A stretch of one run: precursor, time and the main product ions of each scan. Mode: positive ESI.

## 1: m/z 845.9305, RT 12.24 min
(205.1789,6598), (227.0592,10000), (233.1937,5207), (261.2019,6873), (279.2182,9380), (297.2373,6598), (301.3647,4236), (439.3598,4931), (465.4478,3611), (494.8109,4862), (495.8053,5000), (625.1166,3611), (733.8524,4376), (734.8315,5835), (785.9645,7291), (786.9700,6318), (843.9083,5069), (844.0430,4793)

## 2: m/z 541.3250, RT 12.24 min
(149.1158,4873), (162.1311,4114), (268.9799,3417), (271.1091,5570), (302.2810,3544), (337.1020,3735), (369.3336,3544), (492.7843,3292), (493.7864,5382), (495.7299,3101), (497.5485,3860), (502.7365,10000), (503.7406,4873), (522.8076,4114), (538.8118,4809), (538.8513,3480), (539.5371,7088), (539.5707,5382)

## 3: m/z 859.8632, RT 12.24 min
(227.0561,10000), (243.0406,6963), (244.0539,4670), (266.0877,6312), (321.0139,4098), (371.4251,4916), (402.1312,3851), (431.1226,5409), (466.7498,5656), (473.1399,4179), (523.6180,4833), (567.1749,3688), (573.2322,5079), (728.7989,3770), (743.2648,4179), (793.7278,3933), (857.0262,4098), (857.8909,4833)

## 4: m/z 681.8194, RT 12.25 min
(106.1136,3733), (122.1536,3808), (159.0397,6496), (227.0583,10000), (269.2607,3658), (271.1091,3583), (328.2722,3583), (341.1800,3583), (359.3912,3956), (415.5117,3508), (439.4224,5450), (495.5016,5450), (497.5441,3285), (593.6736,3733), (613.6266,4106), (621.6628,3508), (664.7650,3658), (678.0716,3435)

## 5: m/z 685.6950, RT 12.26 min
(171.0970,446), (175.0766,429), (198.9936,412), (227.0031,884), (239.1620,446), (266.0249,610), (345.0978,412), (363.0104,764), (389.2683,429), (431.0157,592), (494.6892,446), (602.4312,446), (681.7281,489), (682.5842,472), (682.7272,1107), (683.5986,10000), (683.7335,747), (683.7943,695)

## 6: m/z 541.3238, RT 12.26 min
(135.0303,5269), (227.0006,7768), (228.0063,4911), (266.0235,4645), (269.0521,5269), (283.2383,4734), (300.1496,4645), (330.9269,5985), (459.0620,10000), (492.6716,6520), (504.6136,4734), (507.4351,8128), (507.9228,7859), (538.6849,6251), (538.7256,7058), (539.3907,7768), (539.4487,9199), (539.7114,6428)

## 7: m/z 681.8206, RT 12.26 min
(135.0326,8495), (159.0035,9245), (173.1204,6019), (227.0078,10000), (310.3649,5269), (393.0350,5269), (413.2847,5160), (475.2531,4946), (495.3902,7523), (515.6033,8061), (520.7677,5377), (567.0279,7632), (571.4799,5807), (613.4897,6019), (636.4761,5052), (650.5814,5807), (662.6264,6127), (678.6163,7523)

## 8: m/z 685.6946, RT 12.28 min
(136.1120,527), (150.1219,538), (158.9683,676), (226.9497,2039), (239.9788,550), (265.9572,905), (283.2569,665), (341.0268,550), (362.9276,1364), (416.2930,584), (519.0266,515), (551.9977,561), (650.9418,641), (676.0355,710), (682.5608,1100), (683.4307,10000), (683.5740,1421), (684.1871,687)

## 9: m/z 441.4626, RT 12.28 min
(216.0951,6540), (245.1107,6283), (298.0433,5127), (304.1583,5127), (304.9153,4616), (304.9823,6409), (313.0932,5899), (315.1069,5768), (353.1563,6540), (371.1641,5899), (372.2393,5384), (375.1243,4873), (398.0567,5127), (399.2418,9746), (438.2348,6924), (438.3264,4873), (439.1454,5257), (439.2434,10000)

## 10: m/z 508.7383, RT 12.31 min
(188.1171,5488), (226.2507,8134), (252.8817,4706), (254.2918,5488), (256.2614,5879), (284.2949,5686), (421.2146,5686), (435.3608,4411), (441.2880,5879), (453.7786,4508), (466.4953,7057), (467.4959,8428), (469.3336,6174), (490.5328,4508), (505.3453,6762), (505.5223,5980), (506.5218,10000), (506.5572,5980)

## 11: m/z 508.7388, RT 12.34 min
(123.1127,5609), (226.9511,8783), (245.8593,6465), (268.3024,5609), (286.3063,5853), (294.2291,6341), (304.9713,5853), (373.1695,5977), (437.2303,9023), (441.2969,6341), (442.3024,10000), (466.4977,6950), (473.7561,5977), (505.5102,6585), (506.3130,7442), (506.5285,7558), (506.8325,6950), (507.2148,5977)

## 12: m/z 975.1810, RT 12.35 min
(158.9630,1567), (226.9509,10000), (227.9551,2146), (362.9258,6763), (430.9127,2998), (466.5359,1312), (469.9191,2163), (494.5643,7070), (495.5679,3542), (496.5646,1516), (498.9024,1942), (634.8771,1346), (702.8633,4822), (770.8522,1670), (838.8381,1908), (839.8884,1567), (906.8124,1396), (906.8336,1840)

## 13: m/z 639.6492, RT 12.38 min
(158.9603,2249), (184.8974,2110), (226.9560,3534), (228.9549,2432), (232.9722,1972), (243.1246,2524), (276.1228,2479), (303.1534,2110), (431.9021,2018), (431.9393,2386), (473.2111,1928), (504.9398,2018), (569.3078,10000), (569.3708,2018), (606.3961,2339), (637.3467,2110), (637.3953,5779), (637.5311,2616)

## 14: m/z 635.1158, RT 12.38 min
(129.9912,1155), (158.9648,4561), (197.9732,1037), (226.9501,10000), (243.1184,939), (283.2609,920), (311.2973,998), (362.9261,9414), (364.9227,1506), (401.9369,920), (430.9122,5674), (431.9175,2152), (498.9005,2466), (499.0237,959), (558.4931,959), (569.3188,1331), (633.3629,939), (633.4529,1174)

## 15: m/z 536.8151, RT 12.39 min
(129.9888,2475), (200.9584,2268), (221.0822,2371), (223.0958,2578), (243.1277,2681), (254.2830,5258), (265.9635,10000), (284.2900,3969), (295.9932,2732), (325.1977,2732), (362.9231,5207), (468.1558,2424), (469.3260,2320), (471.8012,2990), (481.2574,2578), (507.3035,2475), (522.1561,2732), (536.8161,2424)

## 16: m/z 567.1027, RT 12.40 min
(133.0904,547), (158.9640,4248), (226.9503,10000), (227.9548,508), (243.9507,488), (265.9603,1123), (270.2751,518), (294.9372,2715), (362.9271,8887), (363.9255,1289), (430.9136,3467), (431.9234,996), (498.8931,1074), (522.5626,771), (523.5471,723), (532.3728,557), (564.6263,576), (565.3402,1328)

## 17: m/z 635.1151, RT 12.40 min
(158.9638,8975), (172.1143,1107), (226.9518,10000), (283.2744,1188), (287.1491,1147), (294.9345,1947), (362.9259,8584), (363.9315,1188), (430.9147,5166), (498.8941,2500), (499.9118,1578), (566.8881,1578), (569.3113,1394), (632.2895,1188), (632.6599,1107), (633.3486,1292), (633.4102,2234), (633.5590,1844)

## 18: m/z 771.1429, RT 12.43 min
(129.9869,818), (158.9632,3069), (185.1062,682), (226.9518,10000), (227.9541,996), (362.9232,4912), (401.9358,900), (413.7530,928), (430.9135,4639), (432.9167,928), (495.9276,682), (498.9009,5908), (498.9767,764), (499.9051,941), (566.8877,2264), (634.8782,1296), (700.4793,791), (702.8846,1023)

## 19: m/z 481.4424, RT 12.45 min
(199.0584,3016), (226.9510,4919), (241.8018,3016), (242.9232,2936), (256.2669,3810), (284.2970,3016), (298.3020,4287), (333.2130,3016), (361.1259,2936), (383.0016,3888), (403.2878,2936), (409.2357,4287), (411.2286,4128), (441.2995,10000), (466.8783,3095), (478.2765,3729), (479.2416,4047), (479.5339,5078)

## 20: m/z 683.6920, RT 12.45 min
(120.0805,2814), (135.0790,2397), (158.9618,2450), (186.0873,2762), (197.9702,2293), (221.1475,3074), (226.9509,10000), (232.0925,2345), (242.9604,2397), (316.1862,2397), (346.9958,2293), (356.0750,2293), (362.9221,2657), (378.9171,2450), (469.9389,2605), (615.3574,2450), (681.3784,2814), (681.5576,5159)

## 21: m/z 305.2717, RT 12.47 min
(197.1088,3783), (302.6786,3362), (303.0955,10000), (303.1423,8401), (303.2362,5125)

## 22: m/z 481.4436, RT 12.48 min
(95.0868,3226), (108.0783,2204), (116.1037,2367), (135.0070,3010), (158.9622,2259), (215.0903,2151), (226.9371,2204), (227.1980,2367), (259.2793,2204), (331.1741,2635), (346.2800,3010), (399.2531,3118), (405.1833,2472), (413.1974,2312), (441.2985,10000), (442.3066,3173), (478.5263,6130), (479.5326,2957)

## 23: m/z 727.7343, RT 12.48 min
(134.9978,2293), (142.0609,2146), (158.9628,2293), (171.0688,2879), (203.1326,2343), (226.9501,8635), (242.9289,2343), (252.8715,2146), (336.9203,2586), (427.1590,2196), (523.8848,2732), (566.8906,4393), (685.4296,8149), (686.4388,10000), (686.5435,2245), (687.4543,3465), (725.2511,2293), (725.4399,4343)

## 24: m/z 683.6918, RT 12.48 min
(122.0947,3815), (187.0600,5424), (197.9718,4153), (226.9472,10000), (238.1792,4492), (243.9379,4409), (255.9291,3985), (321.8651,3815), (345.0185,3815), (362.9313,6359), (377.2010,4492), (430.9139,3815), (496.9893,4492), (582.8723,4153), (653.0512,4153), (680.9345,3899), (681.4144,5596), (681.5590,8222)

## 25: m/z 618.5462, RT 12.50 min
(299.0254,1054), (315.0570,9883), (316.0576,1776), (317.0538,4180), (318.0586,804), (333.0673,10000), (334.0704,1991), (335.0660,5015), (336.0686,934), (521.2229,7637), (522.2260,2284), (523.2222,4331), (524.2256,906), (562.2483,895), (577.2861,8237), (578.2879,2886), (579.2863,4426), (580.2866,1541)

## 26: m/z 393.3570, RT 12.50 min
(152.1060,7964), (158.9598,8517), (226.9503,7407), (250.1084,7964), (286.3569,10000), (288.9657,7038), (322.9299,7780), (331.1706,6481), (350.1716,6481), (362.1924,9074)

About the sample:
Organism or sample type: Cyanobacteria
MS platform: maXis
Preparation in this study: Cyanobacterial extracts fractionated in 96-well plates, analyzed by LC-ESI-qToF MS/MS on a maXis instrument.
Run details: method: LC-ESI-qToF MS/MS, maXis
Dataset: Cyanobacteria
